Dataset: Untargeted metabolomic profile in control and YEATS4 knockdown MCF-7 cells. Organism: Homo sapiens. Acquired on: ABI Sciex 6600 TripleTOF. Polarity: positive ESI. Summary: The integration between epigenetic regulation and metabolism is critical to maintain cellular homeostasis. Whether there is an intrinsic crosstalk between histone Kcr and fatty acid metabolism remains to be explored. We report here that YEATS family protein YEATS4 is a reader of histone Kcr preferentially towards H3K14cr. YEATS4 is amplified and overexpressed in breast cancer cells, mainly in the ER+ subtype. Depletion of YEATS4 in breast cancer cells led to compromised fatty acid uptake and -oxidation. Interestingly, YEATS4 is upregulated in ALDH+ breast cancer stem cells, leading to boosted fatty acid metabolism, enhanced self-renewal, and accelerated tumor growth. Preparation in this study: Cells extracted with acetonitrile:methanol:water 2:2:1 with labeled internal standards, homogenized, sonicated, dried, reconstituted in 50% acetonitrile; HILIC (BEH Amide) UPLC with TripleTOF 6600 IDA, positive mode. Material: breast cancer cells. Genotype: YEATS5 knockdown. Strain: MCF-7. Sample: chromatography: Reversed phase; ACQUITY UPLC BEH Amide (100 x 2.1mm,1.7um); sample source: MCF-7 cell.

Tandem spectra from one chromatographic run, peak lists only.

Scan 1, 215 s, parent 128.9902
84.082 999; 56.967 544; 82.055 485; 56.052 255; 81.046 191; 83.063 191; 42.037 127; 44.050 127; 67.055 127; 68.051 127

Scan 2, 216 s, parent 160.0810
115.059 999; 117.062 842; 114.036 674; 91.057 505; 131.078 505; 72.086 337; 81.060 337; 94.042 337; 102.073 337; 132.085 337

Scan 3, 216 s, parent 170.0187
56.965 999; 100.993 110; 83.063 45

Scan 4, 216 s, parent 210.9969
56.965 999; 100.993 736; 128.989 240; 60.057 57

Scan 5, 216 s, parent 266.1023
136.065 999; 148.070 345; 137.072 218; 179.082 198; 82.031 73; 83.037 73; 120.084 73; 57.034 55; 122.076 55; 150.057 55

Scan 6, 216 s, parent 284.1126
136.065 999; 137.067 179

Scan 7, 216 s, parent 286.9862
136.067 999; 152.060 857; 137.066 363; 198.965 363; 154.935 218; 214.958 218; 110.067 145; 196.954 145; 46.067 73; 98.980 73

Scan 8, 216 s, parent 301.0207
210.988 999; 136.065 749; 150.974 749; 100.991 500; 168.982 500; 182.979 500; 96.001 250; 130.875 250; 134.984 250; 135.098 250

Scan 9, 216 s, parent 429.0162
347.007 999; 368.990 879; 278.956 588; 266.962 470; 256.977 353; 338.988 353; 296.819 235; 61.042 118; 87.027 118; 150.986 118

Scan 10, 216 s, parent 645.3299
385.288 999; 114.861 279; 129.064 279; 117.071 139; 125.836 139; 147.093 139; 151.069 139; 185.101 139; 190.146 139; 223.136 139

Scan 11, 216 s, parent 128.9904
56.965 999; 84.083 799; 83.063 599; 56.047 400; 68.051 400; 81.048 400; 82.053 400; 111.057 400; 43.017 200; 111.948 200

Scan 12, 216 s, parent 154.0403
56.967 999; 95.044 999; 123.008 999; 40.986 500; 44.033 500; 59.068 500; 67.054 500; 70.067 500; 90.058 500; 108.070 500

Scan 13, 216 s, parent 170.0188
56.966 999; 100.994 75

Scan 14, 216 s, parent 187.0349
56.967 999; 81.048 247; 170.073 247; 56.048 165; 70.064 165; 83.062 165; 88.022 165; 100.994 165; 124.078 165; 85.991 82

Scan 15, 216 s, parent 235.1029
82.034 999; 111.045 999; 136.065 999; 156.086 999; 176.078 999; 55.058 500; 56.051 500; 56.965 500; 72.082 500; 84.087 500

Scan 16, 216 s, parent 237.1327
120.084 999; 125.076 362; 44.051 237; 83.018 64; 86.101 64; 93.070 64; 103.058 64; 108.052 64; 137.031 64; 166.092 64

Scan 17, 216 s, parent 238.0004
135.072 999; 120.083 799; 121.092 599; 59.050 400; 80.050 400; 123.044 400; 125.005 400; 126.082 400; 167.093 400; 174.101 400

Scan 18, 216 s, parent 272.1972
85.030 999; 153.079 134; 83.087 96; 220.090 54; 272.198 53; 128.989 52; 177.109 44; 213.124 44; 152.076 43

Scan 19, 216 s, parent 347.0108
184.948 999; 256.979 939; 238.959 516; 347.010 187; 156.955 140; 274.985 140; 98.982 94; 147.078 94; 202.961 94; 210.961 94

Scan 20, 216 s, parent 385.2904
79.055 999; 91.056 999; 256.975 999; 67.059 666; 95.089 666; 105.068 666; 107.086 666; 117.076 666; 119.095 666; 135.118 666

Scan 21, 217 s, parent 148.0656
58.997 999; 60.995 500; 85.021 500; 120.063 500; 49.918 250; 53.005 250; 56.050 250; 57.989 250; 62.977 250; 65.038 250

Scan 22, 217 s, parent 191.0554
88.022 999; 76.027 115; 58.995 67; 61.011 55

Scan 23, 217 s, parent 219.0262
98.978 999; 131.065 999; 88.022 799; 56.967 599; 145.079 599; 64.956 400; 146.060 400; 42.015 200; 58.996 200; 101.000 200

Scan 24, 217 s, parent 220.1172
157.084 999; 185.078 723; 86.099 593; 130.068 394; 177.144 315; 41.041 158; 69.069 158; 145.089 158; 146.066 158; 156.069 158

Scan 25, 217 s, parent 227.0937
124.080 999; 96.082 666; 103.010 666; 157.075 666; 67.922 333; 69.069 333; 72.083 333; 76.082 333; 84.057 333; 84.892 333

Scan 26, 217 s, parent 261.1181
102.058 999; 86.065 511; 88.040 493; 44.051 268; 84.047 201; 56.049 134; 60.047 134; 69.038 134; 70.028 134; 98.979 134

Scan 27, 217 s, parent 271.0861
152.076 999; 134.061 272; 128.989 245; 176.100 234; 219.084 218; 150.058 167; 100.993 130; 149.075 126; 175.093 103; 220.090 57

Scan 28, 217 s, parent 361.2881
152.078 999; 91.056 414; 134.063 399; 95.086 286; 100.994 286; 57.035 215; 79.057 215; 93.073 215; 97.070 215; 119.088 215

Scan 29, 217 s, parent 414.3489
414.345 999; 84.079 599; 129.106 599; 147.115 599; 204.144 599; 121.832 400; 101.086 200; 120.070 200; 130.100 200; 142.054 200

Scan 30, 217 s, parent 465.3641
184.079 999; 347.004 66; 388.281 66; 414.342 66; 447.346 66

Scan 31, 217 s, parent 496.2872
311.271 999; 184.076 80; 95.086 60

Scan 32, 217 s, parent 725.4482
184.085 999; 311.269 999; 647.467 500; 681.445 500; 41.920 250; 179.157 250; 224.179 250; 258.742 250; 272.845 250; 277.065 250

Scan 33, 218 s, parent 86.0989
56.056 999; 69.070 666; 71.077 666; 42.033 333; 43.040 333; 47.995 333; 70.064 333; 42.936 285; 45.929 285; 51.997 285

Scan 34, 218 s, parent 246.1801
85.032 999

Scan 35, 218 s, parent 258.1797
85.030 999; 98.978 165; 155.033 60; 60.082 48; 144.104 48

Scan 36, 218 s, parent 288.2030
86.099 999; 128.991 821; 100.994 377; 69.069 189; 70.065 189; 72.084 189; 98.982 189; 116.073 189; 120.089 189; 129.104 189

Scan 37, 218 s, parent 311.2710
100.111 999; 180.076 999; 45.046 500; 59.063 500; 86.086 500; 95.085 500; 101.103 500; 110.064 500; 128.988 500; 130.173 500

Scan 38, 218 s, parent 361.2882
95.086 999; 67.053 726; 91.052 726; 57.071 545; 69.070 545; 79.056 545; 81.070 545; 93.076 545; 119.091 545; 55.019 363

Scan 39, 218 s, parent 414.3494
129.106 999; 84.080 721; 147.117 721; 130.090 577; 204.146 288; 240.232 288; 70.065 144; 91.045 144; 103.122 144; 137.136 144

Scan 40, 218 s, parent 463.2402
86.100 999; 73.046 599; 287.149 599; 157.136 400; 185.133 400; 341.040 400; 342.040 400; 62.039 200; 70.067 200; 141.060 200

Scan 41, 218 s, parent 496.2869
311.266 999; 69.074 62; 121.103 62; 81.073 41; 88.042 41; 109.101 41; 123.120 41; 156.083 41; 177.165 41; 184.079 41

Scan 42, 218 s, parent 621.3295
361.285 999; 311.271 452; 283.030 200; 335.102 150; 189.173 100; 203.182 100; 261.037 100; 269.238 100; 287.251 100; 44.021 50

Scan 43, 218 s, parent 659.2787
479.215 999; 259.715 402; 361.299 402; 59.892 201; 76.914 201; 162.796 201; 174.924 201; 283.030 201; 299.005 201; 327.780 201

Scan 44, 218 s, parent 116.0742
70.068 999; 58.068 666; 68.051 333; 74.934 333; 43.020 285; 45.975 285; 49.057 285; 51.932 285; 56.052 285; 57.034 285

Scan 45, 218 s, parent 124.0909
42.035 999

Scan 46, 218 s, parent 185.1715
102.973 999; 123.120 650; 112.077 521; 84.083 495; 81.071 407; 58.068 357; 57.072 286; 58.979 214; 83.000 214; 111.007 214

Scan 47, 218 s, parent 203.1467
86.099 999; 120.078 702; 157.050 683; 119.075 475; 69.073 296; 130.068 142; 44.051 107; 70.067 107; 92.058 107; 43.054 71

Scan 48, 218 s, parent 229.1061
183.097 999; 86.099 77; 100.996 77; 188.084 77; 229.104 77; 74.939 51; 97.993 51; 115.056 51; 146.925 51; 157.047 51

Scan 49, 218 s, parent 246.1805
85.032 999

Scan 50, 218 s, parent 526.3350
85.032 999; 341.313 68

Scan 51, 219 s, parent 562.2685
457.224 999; 341.311 439; 475.243 263; 532.258 263; 53.061 176; 461.037 176; 78.992 88; 106.051 88; 177.092 88; 321.228 88

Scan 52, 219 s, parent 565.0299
474.991 999; 384.960 359; 444.986 179; 460.234 179; 520.301 179; 565.038 179; 52.935 90; 177.118 90; 252.170 90; 297.917 90

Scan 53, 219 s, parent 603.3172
361.275 999; 42.935 500; 191.770 500; 239.127 500; 245.209 500; 249.758 500; 259.156 500; 269.247 500; 274.131 500; 279.011 500

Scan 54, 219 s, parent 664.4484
184.085 999; 623.298 999; 136.059 500; 298.888 500; 343.755 500; 387.296 500; 388.140 500; 428.039 500; 457.155 500; 496.295 500

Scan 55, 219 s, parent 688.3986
358.196 999; 184.081 666; 259.151 666; 429.244 666; 131.914 333; 243.131 333; 260.168 333; 287.137 333; 331.216 333; 384.221 333

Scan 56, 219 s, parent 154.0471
118.069 999; 119.078 629; 91.057 543; 117.064 122; 104.052 59; 65.043 46; 154.048 46

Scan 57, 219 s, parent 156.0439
118.068 999; 119.076 861; 91.057 628; 83.064 130; 110.076 114; 117.062 92; 65.039 55; 93.046 55; 102.051 55; 104.055 55

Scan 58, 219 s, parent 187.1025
56.966 999; 91.053 414; 81.048 276; 85.030 276; 88.025 276; 118.072 276; 43.012 138; 59.069 138; 63.919 138; 75.087 138

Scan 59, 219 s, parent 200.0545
154.048 999; 119.078 657; 118.069 576; 91.057 103

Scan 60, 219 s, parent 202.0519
156.044 999; 119.078 679; 118.069 559; 91.057 109; 154.048 106

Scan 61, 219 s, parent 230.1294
156.041 999; 98.979 488; 119.075 472; 118.069 429; 100.993 278; 56.965 257; 128.990 141; 91.058 79; 184.102 63; 65.041 47

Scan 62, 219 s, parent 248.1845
85.030 999; 87.036 639; 86.032 407; 98.978 112; 56.968 56; 60.082 56; 61.086 56; 137.071 56

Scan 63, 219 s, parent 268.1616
136.065 999

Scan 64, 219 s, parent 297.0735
136.065 999; 73.049 400; 149.027 400; 234.053 400; 47.070 200; 54.988 200; 92.074 200; 119.033 200; 120.058 200; 122.062 200

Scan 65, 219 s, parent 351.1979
212.118 999; 230.127 599; 122.076 278; 126.039 69; 156.053 69; 152.062 51

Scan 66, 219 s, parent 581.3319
155.016 999; 212.118 969; 339.309 869; 230.131 699; 83.089 280; 121.103 280; 126.038 280; 265.275 280; 317.078 280; 55.054 140

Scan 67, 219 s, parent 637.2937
457.212 999; 299.005 340; 339.304 340; 475.236 340; 57.895 170; 127.046 170; 155.010 170; 200.053 170; 265.266 170; 280.977 170

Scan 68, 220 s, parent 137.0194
110.036 999; 75.025 749; 102.051 749; 119.038 749; 55.030 500; 82.043 500; 94.068 500; 120.043 500; 121.084 500; 92.032 250

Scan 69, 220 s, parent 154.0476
118.069 999; 119.076 829; 91.057 621; 117.062 93; 104.054 67; 102.046 64

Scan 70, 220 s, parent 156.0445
119.076 999; 118.069 831; 91.056 515; 83.063 103; 117.061 95; 110.073 93; 104.054 68; 65.042 45; 93.053 45; 102.046 45

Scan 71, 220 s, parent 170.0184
56.966 999; 100.994 59; 118.071 44; 119.081 44

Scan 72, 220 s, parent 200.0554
154.048 999; 119.078 610; 118.069 517; 91.057 91

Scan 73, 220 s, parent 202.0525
156.045 999; 119.078 693; 118.069 678; 91.057 111; 154.048 95

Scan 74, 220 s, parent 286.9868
154.939 999; 214.965 948; 120.084 945; 198.965 758; 112.925 606; 196.956 454; 100.993 303; 103.057 303; 136.059 303; 147.964 303

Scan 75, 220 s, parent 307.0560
175.007 999; 57.064 333; 93.894 333; 100.991 333; 148.087 333; 156.074 333; 159.029 333; 163.040 333; 173.011 333; 187.024 333

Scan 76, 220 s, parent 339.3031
238.000 999; 69.070 899; 74.933 880; 191.996 507; 256.975 464; 55.056 415; 81.073 332; 81.997 332; 83.090 332; 93.070 332

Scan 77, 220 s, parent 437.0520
238.005 999; 437.056 212; 74.933 155; 396.002 113; 191.996 84; 256.018 84; 312.029 84; 392.032 84; 419.039 84; 172.005 56

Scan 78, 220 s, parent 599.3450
339.296 999; 191.998 80; 238.009 80; 261.046 80; 419.042 80

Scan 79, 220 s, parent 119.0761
91.059 999; 92.062 266; 119.078 177; 43.059 89; 56.061 89; 58.066 89; 59.055 89; 65.042 89; 79.887 89; 93.065 89

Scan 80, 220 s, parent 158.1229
158.121 999; 102.059 668; 98.097 279; 58.066 265; 56.050 160; 86.099 160; 67.054 120; 70.068 120; 44.050 80; 54.987 80

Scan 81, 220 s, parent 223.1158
120.084 999; 98.978 404; 103.057 290; 107.054 133; 99.981 107; 149.027 107; 177.109 107; 79.055 80; 131.057 80; 70.071 53

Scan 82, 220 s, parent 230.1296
98.978 999; 100.994 275; 56.967 243; 128.990 137

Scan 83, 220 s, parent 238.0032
74.933 999; 98.978 271; 56.966 180; 71.953 180; 81.994 180; 106.971 180; 111.954 180; 112.080 180; 126.057 180; 147.967 180

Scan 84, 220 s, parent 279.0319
149.029 999; 57.071 177; 74.933 141; 201.050 90

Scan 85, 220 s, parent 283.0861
136.064 999; 150.059 201; 100.023 152; 140.072 95; 149.026 73; 184.049 64; 182.036 60; 279.105 45; 148.063 42; 154.036 42

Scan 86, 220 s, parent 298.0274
74.933 999; 98.978 908; 191.996 720; 238.000 661; 136.067 643; 81.996 427; 210.011 231; 56.967 173; 172.009 173; 256.980 173

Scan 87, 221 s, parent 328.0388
238.002 999; 214.961 391; 198.967 258; 70.066 206; 74.930 206; 286.985 206; 60.059 155; 82.002 155; 86.100 155; 98.989 155

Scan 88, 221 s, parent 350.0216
278.002 999; 151.970 400; 70.066 200; 74.933 200; 78.936 200; 134.999 200; 148.089 200; 153.005 200; 154.041 200; 154.940 200

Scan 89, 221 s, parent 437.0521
238.000 999; 437.051 255; 419.045 176; 256.021 132; 317.001 132; 396.002 132; 72.963 88; 74.935 88; 191.996 88; 194.013 88

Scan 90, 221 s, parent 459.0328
459.035 999; 368.993 710; 154.048 266; 238.005 266; 278.950 266; 200.059 177; 295.958 177; 387.003 177; 437.056 177; 115.156 89

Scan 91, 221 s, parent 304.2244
85.032 999; 60.082 62; 144.105 62; 145.057 62; 83.087 49; 125.104 49

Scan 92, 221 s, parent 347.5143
85.032 999; 184.952 500; 256.977 500; 265.983 500; 304.218 500; 41.955 250; 60.081 250; 72.081 250; 97.089 250; 98.895 250

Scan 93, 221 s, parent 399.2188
226.959 999; 317.003 994; 213.130 799; 244.977 799; 70.065 599; 154.046 599; 170.066 599; 184.950 599; 266.953 599; 129.058 400

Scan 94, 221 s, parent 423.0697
338.013 999; 43.064 500; 70.065 500; 105.067 500; 180.108 500; 213.118 500; 222.036 500; 226.963 500; 244.971 500; 301.062 500

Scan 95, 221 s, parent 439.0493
239.999 999; 238.000 853; 335.973 341; 380.032 341; 397.989 341; 81.992 171; 99.919 171; 106.885 171; 127.141 171; 135.022 171

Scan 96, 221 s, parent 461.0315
202.045 999; 461.033 999; 238.002 666; 439.050 666; 66.067 333; 85.105 333; 86.101 333; 148.978 333; 182.018 333; 183.082 333

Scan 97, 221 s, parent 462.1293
154.046 999; 341.027 691; 200.053 550; 142.038 499; 263.974 455; 421.063 455; 245.065 364; 73.048 273; 147.069 182; 170.040 182

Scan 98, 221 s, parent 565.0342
474.988 999; 384.962 324; 444.986 216; 493.019 216; 91.038 108; 200.057 108; 245.030 108; 251.795 108; 263.979 108; 273.819 108

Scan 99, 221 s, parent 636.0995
437.044 999; 325.920 666; 474.988 666; 87.080 333; 119.104 333; 128.019 333; 184.083 333; 271.873 333; 295.830 333; 302.678 333

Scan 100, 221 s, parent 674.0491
674.051 999; 584.013 803; 104.933 201; 155.010 201; 218.044 201; 241.956 201; 268.317 201; 274.838 201; 285.950 201; 290.869 201
